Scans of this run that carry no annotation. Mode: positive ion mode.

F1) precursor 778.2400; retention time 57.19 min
743.0908:100 390.3192:49 505.1230:34 391.3109:29 637.6652:28 184.0282:19 392.3412:18 503.0673:14 388.4117:14 431.1338:12 760.7277:12 504.1360:12 387.4020:12 429.1626:10 357.1900:10 281.0325:10 355.1216:10 759.6906:10

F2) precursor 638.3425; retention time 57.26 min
582.2670:100 621.3877:24 581.2541:16 583.2203:5 620.7872:5 526.2891:4

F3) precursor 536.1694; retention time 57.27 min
299.0643:100 149.0461:60 281.0536:48 344.9792:31 167.0569:23 415.0403:23 359.0312:15 221.0862:10 239.0969:8 223.0655:8 225.0447:7 341.0208:6 326.9683:6 355.0729:3

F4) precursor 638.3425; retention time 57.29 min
582.2811:100 621.4081:22 581.2916:15 620.7334:6 526.2920:4 583.3115:3

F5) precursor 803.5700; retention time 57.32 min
219.1759:100 220.1794:75 221.1830:16 616.3087:6 230.8627:3 662.9650:3 485.7435:3 160.8420:3 285.2985:3 615.7342:3 387.6757:3 303.3703:3 574.7648:3 515.2486:3 800.5845:3

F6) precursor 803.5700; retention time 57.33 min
219.1155:100 220.1052:79 786.4796:46 221.1205:22 730.5024:14 785.5247:10 729.7484:6 203.0999:6 204.1524:5 562.2350:4 561.3080:4 784.3468:3

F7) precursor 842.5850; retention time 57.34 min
824.5950:100 787.5339:55 825.5623:44 657.6371:42 731.4510:18 783.6161:17 524.4773:16 807.7910:15 622.5925:15 556.6136:14 184.0670:11 764.1295:11 587.3242:11 794.8898:11 560.3625:10 714.5653:10 747.9762:10 701.7242:9

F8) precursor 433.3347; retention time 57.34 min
149.0244:100 98.9850:41 244.9992:12 377.0940:10 95.0866:6 210.9512:6 147.1182:5 321.0310:5 109.1018:5 123.1177:4 208.9536:3

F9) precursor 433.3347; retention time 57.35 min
289.1012:100 275.0793:87 141.0848:67 127.1057:55 415.4148:39 85.1079:39 148.9727:33 293.2734:27 377.1157:24 307.2484:22 320.9503:14 99.0964:13 323.0025:9 397.4438:6 405.3380:5 349.2533:4 378.0836:4 345.1910:4

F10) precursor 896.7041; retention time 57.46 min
878.7594:100 678.5002:73 738.4260:42 840.6514:24 584.3429:24 426.2849:23 460.3154:20 851.6226:20 836.6083:19 681.5847:18 485.4147:17 575.8005:17 390.4009:17 510.3424:17 471.4457:16 451.4227:15 312.3203:15 749.7603:14

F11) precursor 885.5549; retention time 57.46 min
625.5244:100 369.2816:45 184.0754:43 339.2924:28 287.2408:16 313.2791:15 343.2663:15 313.2542:12 283.0194:10 95.0864:9 772.8778:8 152.0319:7 317.0687:7 276.9730:6 503.7246:6 182.1434:6 476.5533:6 883.2704:6

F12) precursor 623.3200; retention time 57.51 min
417.1666:100 567.3334:22 361.1023:16 566.3349:8 511.3212:8 434.2904:6 510.2629:5 433.1739:4 606.3598:3

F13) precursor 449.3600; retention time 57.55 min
291.1616:100 290.1852:86 141.0458:61 142.0902:57 289.2423:31 85.0857:26 309.2368:22 431.4858:20 308.1838:19 100.1346:9 430.4463:8 149.0587:6 307.2573:5 288.2490:4 413.4325:4 149.9629:4

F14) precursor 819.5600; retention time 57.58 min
184.0748:100 219.1759:57 220.1794:40 185.0786:9 221.1823:8 163.1128:4

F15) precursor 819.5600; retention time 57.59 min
219.1248:100 220.1215:78 746.4635:78 745.6238:33 690.4004:31 221.0849:19 689.5020:17 634.3794:13 184.0192:11 633.4683:10 577.3132:9 578.2841:8 744.6097:6 688.5336:6 204.0403:6 678.6914:5 203.0750:5 521.1444:4

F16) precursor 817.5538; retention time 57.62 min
219.1251:100 744.4692:49 688.3459:28 743.6571:12 632.2016:11 576.1588:11 203.0553:5 179.0400:4 520.0863:3

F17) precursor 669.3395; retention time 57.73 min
652.2888:100 295.2461:90 339.9923:31 651.6698:23 277.2510:12 650.8286:8 624.4097:7 308.1640:4 613.2615:4 309.2260:3

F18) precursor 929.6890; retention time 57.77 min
483.3812:100 287.0649:71 469.2645:53 911.7020:52 619.5531:21 894.7794:18 871.7057:18 204.1567:17 623.2789:16 628.4342:16 903.2157:12 670.7963:11 711.4969:11 369.1785:11 841.5155:11 470.9673:10 324.2041:10 758.7068:10

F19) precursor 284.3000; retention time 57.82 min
284.2958:100 267.2610:58 249.2336:31 266.2780:26 248.2546:18 256.2587:13 158.2076:9 247.2843:4 228.2225:4 116.1244:4 224.2174:3 98.1014:3 200.0448:3 114.0764:3 268.0656:3 150.1480:3 129.1291:3 199.2374:3

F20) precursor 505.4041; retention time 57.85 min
487.5638:100 488.3532:51 342.2771:17 323.7534:14 417.2956:14 267.2028:11 393.3712:10 459.4962:10 363.3590:9 473.7856:7 295.3591:7 469.7733:7 249.2088:7 477.4145:6 475.2725:6 297.3336:6 221.1202:6 123.0949:6

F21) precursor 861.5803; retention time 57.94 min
770.5399:100 552.3962:51 798.5121:11 219.1270:8 620.2592:7 676.3281:6 826.5526:4 580.2957:4 574.2755:3

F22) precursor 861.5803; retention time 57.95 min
770.5491:100 552.3868:51 798.4163:13 219.1378:7 676.3378:6 620.3198:6 826.6022:4 524.2786:3

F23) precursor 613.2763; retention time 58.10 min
596.1722:100 556.3397:64 557.3190:53 239.1889:37 339.9383:20 594.9376:7 500.2289:6 555.3228:6 501.2527:3 327.3069:3

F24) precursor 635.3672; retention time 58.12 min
429.2217:100 579.3395:22 253.1046:20 337.2183:17 225.0497:16 243.1008:10 617.6589:6 430.1893:5 161.0819:5 365.2126:5 281.0718:4 187.0024:4 309.1591:3 616.5961:3

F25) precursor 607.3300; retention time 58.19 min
607.3260:100 280.1199:32 279.1165:25 281.1223:16 298.1302:7 495.2000:5 551.2612:5 223.0536:5 224.0565:5 299.1322:4 336.1826:3 344.0910:3 297.1268:3 337.1853:3 362.1014:3 494.1973:2 335.1794:2 343.0878:2

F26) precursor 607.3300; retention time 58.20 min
551.3414:100 336.2143:61 279.1102:60 550.3621:59 280.0977:58 494.2355:47 337.1984:40 495.2471:35 335.1866:35 272.2459:26 298.1407:24 241.0793:23 297.1469:23 281.1200:20 273.2336:17 271.1991:15 242.0830:15 223.0478:15

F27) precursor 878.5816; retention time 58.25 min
822.5194:100 860.6691:46 861.5675:33 672.2686:33 492.3994:23 819.6362:19 578.7053:18 842.8660:17 809.4443:16 773.2699:16 605.6787:15 607.6660:15 806.6604:15 843.6304:14 820.6171:14 184.2177:13 579.5281:13 656.4257:12

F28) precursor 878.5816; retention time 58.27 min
822.5470:100 860.7499:83 579.7104:48 672.4722:45 184.0951:37 492.4224:33 577.7898:28 605.5992:23 591.5428:22 818.8615:18 623.4968:18 821.5194:17 633.6238:15 637.1913:15 836.5601:14 846.7540:14 809.5807:13 589.7905:12

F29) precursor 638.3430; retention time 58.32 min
582.2501:100 526.1867:27 581.2471:13 393.0893:9 525.1854:8 394.0931:7 337.0249:5

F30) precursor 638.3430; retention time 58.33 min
582.2675:100 621.3800:25 581.2474:16 620.6321:5 583.2255:4 431.2508:4 526.3333:3

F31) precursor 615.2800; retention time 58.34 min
570.2463:100 598.2266:89 597.4046:26 239.1771:23 405.1992:12 341.9909:8 340.0351:6 341.0899:6 571.0587:5 559.4557:5 240.1948:5 241.1608:4 543.3403:3

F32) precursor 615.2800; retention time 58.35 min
570.3898:100 598.1940:94 569.4756:14 239.2341:12 342.0551:9 405.1630:8 241.3002:5 559.4181:5 596.5233:5 240.2657:4 340.0603:4 599.0211:4

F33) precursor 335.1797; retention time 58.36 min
279.1221:100 243.1531:53 271.1922:43 223.0247:21 277.1078:10 317.3311:10 281.0981:9 213.1616:8 215.1292:8 205.0714:6 305.2055:4 193.1012:4

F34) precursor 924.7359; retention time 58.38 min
706.5132:100 488.2630:39 707.3500:27 705.8854:14 906.8184:9 464.2376:7 762.4052:6 861.9913:6 298.8309:6 584.4552:5 718.1951:3

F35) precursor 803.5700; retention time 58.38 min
184.0746:100 219.1758:43 220.1794:38 185.0776:10 221.1803:7 604.5357:4 692.4745:4 611.6783:4 772.3983:4 513.6567:4 99.1141:4 654.7333:4 544.2386:4 233.2822:3

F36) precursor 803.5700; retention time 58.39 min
219.1584:100 220.1282:77 786.5215:53 785.5675:20 221.1679:18 730.4507:14 203.2049:7 390.4203:6 184.0852:6 204.2022:5 617.0354:4 729.2173:4 674.6003:3 562.3553:3

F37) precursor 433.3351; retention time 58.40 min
275.0631:100 289.1522:99 141.0623:77 127.0892:56 85.0800:39 415.3564:38 307.1223:31 149.0156:30 377.1840:26 293.1450:25 320.9832:16 99.0945:15 322.9758:10 279.1328:7 416.2901:5 205.0985:4 167.0762:4 244.9468:4

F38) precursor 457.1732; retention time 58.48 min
457.1733:100 401.1101:99 345.0473:35

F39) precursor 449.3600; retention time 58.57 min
291.1424:100 290.1363:92 141.1233:76 142.0928:65 431.4650:63 289.1054:44 309.2128:30 99.1218:24 85.0984:24 308.2513:23 143.1003:15 393.2187:9 430.4465:8 148.9981:8 413.4889:7 307.1425:7 150.0108:7 151.0622:5

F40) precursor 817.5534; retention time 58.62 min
184.0746:100 219.1759:94 817.5455:17 185.0782:13 163.1129:12 235.0490:7 326.3263:7 336.1926:7 186.0798:6 325.3246:6 409.2107:4 487.0388:4 456.2938:4 324.4045:3 809.8480:3 471.9330:3

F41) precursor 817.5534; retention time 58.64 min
688.3782:100 632.2415:34 772.4967:31 219.1372:31 526.2662:28 470.2837:24 744.4521:18 582.2179:13 761.5853:9 800.5547:8 576.3622:7 799.7367:6 184.0630:4 554.4958:4 364.1572:4 598.4764:4 676.6830:3 743.7709:3

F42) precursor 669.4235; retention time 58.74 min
652.4183:100 295.3558:53 611.4398:39 651.5475:27 339.9145:19 612.4568:8 623.8517:7 277.2505:6 594.6099:6 235.2575:5 571.5865:4 283.3188:4 284.2601:4 508.6759:4 539.3312:4 633.5063:4 624.6315:4 613.4248:3

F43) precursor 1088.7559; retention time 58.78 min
1070.9788:100 1071.7410:38 632.7938:35 938.6150:33 532.9514:29 1056.2753:28 885.3464:28 255.3174:27 1069.7710:26 986.8170:25 890.6545:23 816.5399:23 1079.6997:22 336.0028:21 327.3040:21 622.3943:19 613.7695:18 355.8461:15

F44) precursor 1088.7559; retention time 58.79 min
478.5343:100 1062.2527:77 937.4453:68 1012.7892:59 1071.6512:46 477.3582:45 1002.5641:45 693.7372:39 726.5870:37 628.6731:37 1052.7543:34 1007.2263:33 717.6760:30 1015.7593:30 1042.7769:28 528.1730:28 928.7606:27 815.9205:26

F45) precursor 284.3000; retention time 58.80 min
267.2528:100 249.2463:42 266.2517:34 248.2640:24 256.2370:14 214.2422:6 200.0821:5 227.2748:5 178.1898:4

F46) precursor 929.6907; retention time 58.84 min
483.4167:100 873.5490:88 469.3821:86 911.7162:44 872.7604:17 897.4994:17 871.8356:16 795.4620:14 723.4663:13 569.4053:13 605.5134:12 627.4734:12 505.6154:12 526.1717:12 387.2628:12 758.9537:11 634.6246:11 287.1925:11

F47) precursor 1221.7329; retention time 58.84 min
499.2430:100 555.3060:63 611.3694:18 443.1807:6

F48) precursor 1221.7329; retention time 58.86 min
611.3709:100 499.2564:32 555.3556:31

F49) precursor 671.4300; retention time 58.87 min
612.4268:100 654.4863:19 653.7227:16 611.4502:14 613.4117:8 615.5401:7 652.7298:7 295.3340:6 342.1649:3 297.2992:3

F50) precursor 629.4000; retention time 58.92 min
341.3176:100 611.4802:95 342.3901:66 612.6233:60 377.3968:47 345.3542:32 343.3993:24 555.5042:14 461.4825:13 573.5677:11 348.3640:10 475.4072:10 594.6082:10 376.7592:10 289.3278:9 203.2191:9 543.0839:9 201.1085:9

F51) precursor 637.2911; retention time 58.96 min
581.3123:100 449.1813:77 369.2358:14 525.2085:9 371.0742:7 393.0803:7 450.1743:5 313.1134:5 311.1626:5 469.1945:3

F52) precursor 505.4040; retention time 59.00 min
487.5098:100 488.3942:28 486.8631:9 282.1242:6 477.5533:6 433.4770:5 459.4147:4 489.1517:4 377.3661:4 253.2243:4 469.3930:3 249.1850:3 417.1917:3 295.2602:3 135.1654:3 429.6851:3

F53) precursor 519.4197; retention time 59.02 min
501.5121:100 447.5323:10 281.2812:10 502.4767:9 473.4743:9 254.2185:8 483.5909:6 500.6014:5 255.2901:5 459.4460:5 463.2234:4 475.8536:4 309.3613:3 445.4259:3

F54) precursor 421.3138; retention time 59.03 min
403.4191:100 365.2379:78 385.3749:21 156.1414:20 404.4064:9 402.7602:7 157.2005:5 291.3524:4 309.3215:4 165.0695:4 305.3107:4 253.2328:4 281.2401:3 375.4421:3 267.2409:3

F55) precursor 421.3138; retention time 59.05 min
403.4166:100 365.2669:79 385.4626:24 156.1374:20 404.4027:10 366.2256:8 123.1015:4 151.1655:4 305.3394:4 109.0728:4 291.3247:4 221.2266:3

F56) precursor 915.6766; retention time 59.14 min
859.5929:100 709.4240:69 369.2643:69 469.3145:36 639.3126:35 529.3829:30 649.6058:18 331.2897:16 286.9925:16 473.2794:16 583.4229:10 883.8497:10 897.8390:8 433.1177:8 387.2727:7 898.6350:7 857.5980:5 547.5482:4

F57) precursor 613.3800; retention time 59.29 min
501.2499:100 500.2465:51 557.3133:39 556.3113:8 445.1870:7 499.2449:6 444.1844:6 613.3784:4

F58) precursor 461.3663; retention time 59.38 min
289.1441:100 303.2415:72 155.1669:51 141.1081:38 307.1868:34 99.0831:30 85.1135:26 321.3051:25 149.0411:9 443.4660:7 302.3489:7

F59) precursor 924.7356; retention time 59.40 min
906.6924:100 637.3564:81 892.9572:53 889.5341:49 311.2250:41 656.1097:40 773.5049:37 907.9102:34 812.5393:33 625.6698:33 699.6853:30 305.0770:27 706.5197:27 868.4556:25 502.2472:24 882.8638:24 322.9382:22 326.1005:22

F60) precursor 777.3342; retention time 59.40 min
184.0745:100 388.2953:16 185.0773:14 387.2916:12 385.2737:7 386.2806:7 500.7217:6 442.1579:6 332.0800:5 513.7144:5 301.9201:5 514.6054:5 229.1409:5 186.0788:5 638.6283:5 323.7043:5 168.9038:5 342.8289:5

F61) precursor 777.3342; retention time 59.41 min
390.2349:100 391.2420:76 759.6339:64 760.3643:57 636.6287:47 718.5326:42 392.3248:42 184.0747:30 388.3681:30 717.4395:26 393.2915:24 387.3804:23 386.3144:19 758.7563:18 385.3639:11 720.4696:10 365.2501:9 592.6320:9

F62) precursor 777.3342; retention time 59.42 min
390.3669:100 759.6886:85 391.2615:79 760.3903:51 388.2769:42 392.3474:41 718.5835:38 387.3292:34 393.3380:33 717.5234:32 184.0856:31 636.6521:26 386.2939:18 758.6864:18 385.3708:10 720.5504:9 635.6116:9 721.4740:9

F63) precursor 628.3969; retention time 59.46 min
341.3451:100 342.3236:69 339.3593:38 340.3388:26 611.6161:23 610.6726:18 343.2556:8 572.1200:6 269.2889:6 203.1422:5 270.3279:5 395.4874:4 345.4148:4 586.6410:4 583.3647:4 396.3625:4 346.3544:3 393.4498:3

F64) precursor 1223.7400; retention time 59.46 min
500.2472:100 499.2415:86 556.3101:65 555.3066:35 557.3129:31 501.2476:30 612.3779:11 613.3798:6 611.3661:6 444.1862:6 341.0051:5 324.9771:4 568.6516:4 255.8036:4 104.0649:4 583.0909:4 559.8335:4 98.9734:4

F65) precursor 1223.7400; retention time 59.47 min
612.4502:100 611.4457:57 613.4218:46 500.3194:28 556.3756:26 499.3329:22 555.3324:18 557.3950:13 501.3225:10

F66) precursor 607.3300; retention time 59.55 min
607.3263:100 280.1199:13 279.1165:10 281.1226:6 551.2636:3 336.1829:2 298.1301:2 495.1985:2 297.1269:2 337.1864:2 335.1795:1 241.0649:1 354.1941:1 494.1974:1 344.0912:1 223.0537:1 299.1336:1 355.1980:1

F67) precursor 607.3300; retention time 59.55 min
551.3105:100 279.0909:81 280.1184:76 550.3149:64 494.2464:57 336.1852:54 495.2358:42 335.1958:38 337.1694:37 298.1277:33 241.0673:30 297.1073:29 281.1019:27 354.2014:20 272.2292:19 242.0519:19 493.2560:16 223.0130:16

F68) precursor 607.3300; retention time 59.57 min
551.2675:100 280.0884:92 279.0951:85 494.2147:68 550.3045:62 336.1661:60 495.2220:50 298.0970:39 337.1785:36 281.0737:35 297.0829:33 241.0271:32 335.1716:29 242.0383:24 272.1675:23 354.1834:21 222.9846:20 493.2573:17

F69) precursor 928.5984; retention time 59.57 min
369.1850:100 370.1885:57 173.0971:37 201.0921:36 840.4142:35 784.3531:23 233.1192:17 181.0269:16 202.0961:11 174.1003:10 313.1202:9 377.0910:7 896.4772:7 638.3113:7 229.1634:7 314.1277:6 472.2297:6 872.4192:6

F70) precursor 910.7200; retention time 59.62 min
650.6859:100 892.7745:13 283.0705:13 655.7256:7 567.6144:6 628.6144:6 901.9066:6 590.4801:5 217.2158:4 847.7815:4 690.6235:4 605.5201:4 838.7985:4 753.6761:4 651.7512:4 854.7190:4 495.3673:3 878.8773:3

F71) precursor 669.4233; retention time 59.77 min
611.4742:100 652.2294:84 295.3060:47 340.0797:29 633.4847:9 466.5188:9 624.6552:8 488.5534:8 609.5203:5 650.8426:5 523.6426:5 506.5043:4 574.3717:4 264.2870:4 312.1619:4 213.1662:4

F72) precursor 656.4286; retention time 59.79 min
499.2439:100 555.3063:24 443.1807:14

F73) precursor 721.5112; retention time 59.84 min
184.0203:100 703.4988:22 185.0215:17 362.3187:13 580.5122:13 363.2636:11 704.5767:8 360.3521:5 649.7627:5 486.3191:3

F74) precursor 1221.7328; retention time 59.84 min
499.2435:100 555.3060:64 611.3701:12 443.1806:7

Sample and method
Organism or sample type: Mus musculus
MS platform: LTQ Orbitrap Velos
Preparation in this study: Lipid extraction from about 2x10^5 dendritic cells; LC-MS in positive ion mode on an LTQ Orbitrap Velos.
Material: dendritic cells
Treatment: West Nile virus wild type (WNV-NY)
Method: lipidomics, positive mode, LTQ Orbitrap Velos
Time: 8 h
Dataset: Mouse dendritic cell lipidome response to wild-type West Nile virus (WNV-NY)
